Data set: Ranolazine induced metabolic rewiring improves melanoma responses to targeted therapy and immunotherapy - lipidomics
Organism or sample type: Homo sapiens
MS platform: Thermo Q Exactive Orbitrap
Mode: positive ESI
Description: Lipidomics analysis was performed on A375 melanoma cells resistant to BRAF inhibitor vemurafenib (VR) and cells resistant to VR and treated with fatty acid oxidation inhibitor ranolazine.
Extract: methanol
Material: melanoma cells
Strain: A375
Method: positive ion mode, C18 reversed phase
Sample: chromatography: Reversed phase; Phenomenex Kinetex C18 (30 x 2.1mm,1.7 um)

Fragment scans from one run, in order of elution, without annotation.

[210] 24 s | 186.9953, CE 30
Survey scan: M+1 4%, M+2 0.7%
peak_mz | abundance
:--- | :---
104.993 | 999

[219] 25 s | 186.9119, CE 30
peak_mz | abundance
:--- | :---
104.993 | 999

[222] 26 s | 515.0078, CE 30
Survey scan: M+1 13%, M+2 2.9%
peak_mz | abundance
:--- | :---
186.995 | 999
104.993 | 853
268.999 | 436
268.916 | 95
186.912 | 49

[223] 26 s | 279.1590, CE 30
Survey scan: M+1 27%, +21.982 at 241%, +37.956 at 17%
peak_mz | abundance
:--- | :---
149.023 | 999
57.071 | 240
80.949 | 142
180.904 | 102
92.105 | 89
57.027 | 45

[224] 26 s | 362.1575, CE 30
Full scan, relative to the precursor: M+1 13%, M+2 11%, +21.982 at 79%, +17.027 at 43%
peak_mz | abundance
:--- | :---
91.055 | 999
92.058 | 490
93.062 | 164
151.134 | 140
92.102 | 135

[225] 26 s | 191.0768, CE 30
peak_mz | abundance
:--- | :---
149.023 | 999
191.077 | 198
135.117 | 49

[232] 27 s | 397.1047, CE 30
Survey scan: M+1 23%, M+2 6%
peak_mz | abundance
:--- | :---
397.105 | 999
92.103 | 198
195.124 | 81
83.932 | 77
81.103 | 77

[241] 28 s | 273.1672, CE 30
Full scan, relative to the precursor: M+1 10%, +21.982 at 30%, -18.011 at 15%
peak_mz | abundance
:--- | :---
273.167 | 999
187.190 | 88
65.066 | 77
53.976 | 63

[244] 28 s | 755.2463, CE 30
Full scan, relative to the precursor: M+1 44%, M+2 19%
peak_mz | abundance
:--- | :---
397.104 | 999
452.167 | 342
476.007 | 310
362.921 | 286
253.098 | 279

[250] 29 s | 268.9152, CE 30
peak_mz | abundance
:--- | :---
104.993 | 999
186.996 | 67

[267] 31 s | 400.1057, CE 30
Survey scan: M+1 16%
peak_mz | abundance
:--- | :---
59.061 | 999
116.176 | 806
157.441 | 766
248.045 | 765
305.324 | 725
247.422 | 693
100.313 | 682
244.426 | 649
56.162 | 631
58.582 | 605

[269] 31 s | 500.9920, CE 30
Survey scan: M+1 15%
peak_mz | abundance
:--- | :---
186.995 | 999
104.993 | 974
92.103 | 371
132.950 | 175
59.061 | 170
112.944 | 164
60.944 | 162

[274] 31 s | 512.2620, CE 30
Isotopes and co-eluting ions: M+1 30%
peak_mz | abundance
:--- | :---
381.132 | 999
183.694 | 545
455.961 | 519
56.542 | 470
59.258 | 458
102.386 | 454
56.220 | 413
66.690 | 410

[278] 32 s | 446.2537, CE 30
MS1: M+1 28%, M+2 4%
peak_mz | abundance
:--- | :---
88.113 | 999
165.106 | 78
158.107 | 77
51.916 | 69

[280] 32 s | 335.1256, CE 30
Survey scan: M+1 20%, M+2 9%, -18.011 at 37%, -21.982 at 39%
peak_mz | abundance
:--- | :---
221.142 | 999
125.984 | 929
138.002 | 870
80.869 | 810

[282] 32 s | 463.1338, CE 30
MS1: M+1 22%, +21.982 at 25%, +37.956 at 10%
peak_mz | abundance
:--- | :---
381.130 | 999
435.466 | 795
88.898 | 631
295.870 | 623

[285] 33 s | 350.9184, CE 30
peak_mz | abundance
:--- | :---
104.993 | 999
186.995 | 437
186.912 | 359
268.915 | 97
204.923 | 65

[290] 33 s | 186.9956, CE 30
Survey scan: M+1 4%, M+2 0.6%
peak_mz | abundance
:--- | :---
104.993 | 999
145.097 | 41

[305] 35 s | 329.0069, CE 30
peak_mz | abundance
:--- | :---
186.912 | 999
104.993 | 636
98.985 | 635
92.104 | 344
204.923 | 299
246.193 | 243
155.850 | 203

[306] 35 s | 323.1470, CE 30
peak_mz | abundance
:--- | :---
92.102 | 999
269.785 | 636
308.768 | 512
105.946 | 496
96.891 | 463
80.058 | 461
52.962 | 423
58.005 | 403

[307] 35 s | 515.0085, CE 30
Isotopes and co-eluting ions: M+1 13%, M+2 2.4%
peak_mz | abundance
:--- | :---
186.995 | 999
104.993 | 931
268.999 | 596
333.975 | 118
65.095 | 107
446.448 | 105

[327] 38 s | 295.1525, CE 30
peak_mz | abundance
:--- | :---
295.150 | 999
132.088 | 785
241.797 | 770
56.000 | 679

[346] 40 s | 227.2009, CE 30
peak_mz | abundance
:--- | :---
62.983 | 999
84.081 | 750
92.102 | 559
121.102 | 351
99.081 | 329
92.107 | 315
87.117 | 290

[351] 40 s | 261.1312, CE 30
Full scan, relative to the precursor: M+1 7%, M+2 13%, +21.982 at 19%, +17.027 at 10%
peak_mz | abundance
:--- | :---
261.132 | 999
76.997 | 140
51.043 | 122
58.054 | 122
54.996 | 114

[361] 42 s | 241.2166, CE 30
peak_mz | abundance
:--- | :---
98.976 | 999
116.986 | 499
140.002 | 251
158.013 | 211
134.997 | 115
146.887 | 89
241.217 | 86
79.988 | 63

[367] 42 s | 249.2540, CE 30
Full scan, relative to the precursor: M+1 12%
peak_mz | abundance
:--- | :---
132.139 | 999
118.123 | 481
113.882 | 95
182.084 | 80

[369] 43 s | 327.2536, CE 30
peak_mz | abundance
:--- | :---
98.985 | 999
95.086 | 547
104.097 | 539
132.933 | 500
67.914 | 444

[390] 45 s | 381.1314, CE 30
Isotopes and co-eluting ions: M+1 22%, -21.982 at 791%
peak_mz | abundance
:--- | :---
381.129 | 999
92.102 | 303
116.925 | 254
104.143 | 212

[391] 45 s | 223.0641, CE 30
peak_mz | abundance
:--- | :---
149.023 | 999
92.103 | 529
223.064 | 351
107.086 | 198
72.908 | 197
86.941 | 194
129.174 | 193

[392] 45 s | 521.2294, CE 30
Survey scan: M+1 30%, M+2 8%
peak_mz | abundance
:--- | :---
59.061 | 999
276.734 | 320
281.007 | 290
290.303 | 270
260.171 | 270
409.768 | 267
351.299 | 254
92.935 | 241
116.140 | 237
62.897 | 210
58.949 | 207

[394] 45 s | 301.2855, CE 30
peak_mz | abundance
:--- | :---
240.232 | 999
180.905 | 134
257.900 | 128
57.925 | 94

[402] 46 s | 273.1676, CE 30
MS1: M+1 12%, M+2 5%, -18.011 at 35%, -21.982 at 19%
peak_mz | abundance
:--- | :---
273.167 | 999
195.547 | 178
90.721 | 168
183.453 | 161
87.911 | 147
53.038 | 140
70.573 | 135
67.341 | 132

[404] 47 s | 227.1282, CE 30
peak_mz | abundance
:--- | :---
84.081 | 999
109.102 | 736
127.123 | 666
123.080 | 623
92.104 | 502
169.087 | 473
95.086 | 461
137.964 | 450
67.991 | 364

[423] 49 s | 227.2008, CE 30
peak_mz | abundance
:--- | :---
92.102 | 999
84.081 | 706
123.081 | 663
62.983 | 607
121.102 | 590
96.900 | 530

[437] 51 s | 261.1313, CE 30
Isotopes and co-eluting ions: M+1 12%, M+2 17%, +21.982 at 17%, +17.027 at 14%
peak_mz | abundance
:--- | :---
261.132 | 999
92.102 | 368
206.181 | 250
55.960 | 215

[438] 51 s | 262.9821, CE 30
peak_mz | abundance
:--- | :---
164.931 | 999
132.139 | 429
142.948 | 204
104.993 | 169
119.019 | 108
146.154 | 89
259.098 | 71
68.036 | 62
53.916 | 56

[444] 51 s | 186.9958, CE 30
peak_mz | abundance
:--- | :---
104.993 | 999
145.097 | 915
98.985 | 341
140.995 | 305
60.082 | 228
171.916 | 118
92.103 | 115
101.878 | 94

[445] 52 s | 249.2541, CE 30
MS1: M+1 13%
peak_mz | abundance
:--- | :---
132.139 | 999
118.123 | 442
92.104 | 121
92.204 | 91
52.708 | 87
51.882 | 87
66.680 | 85
147.749 | 84
50.213 | 77
64.749 | 77
51.680 | 72

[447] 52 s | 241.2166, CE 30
peak_mz | abundance
:--- | :---
98.976 | 999
116.986 | 318
140.002 | 134
134.997 | 119
81.071 | 116
158.013 | 112
92.101 | 85
161.136 | 71
140.012 | 68
56.060 | 58
53.972 | 51

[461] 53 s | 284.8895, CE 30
peak_mz | abundance
:--- | :---
164.930 | 999
282.970 | 188
188.262 | 175
132.518 | 171
233.593 | 167
81.777 | 166
101.647 | 163
250.577 | 160
131.211 | 151
116.877 | 146
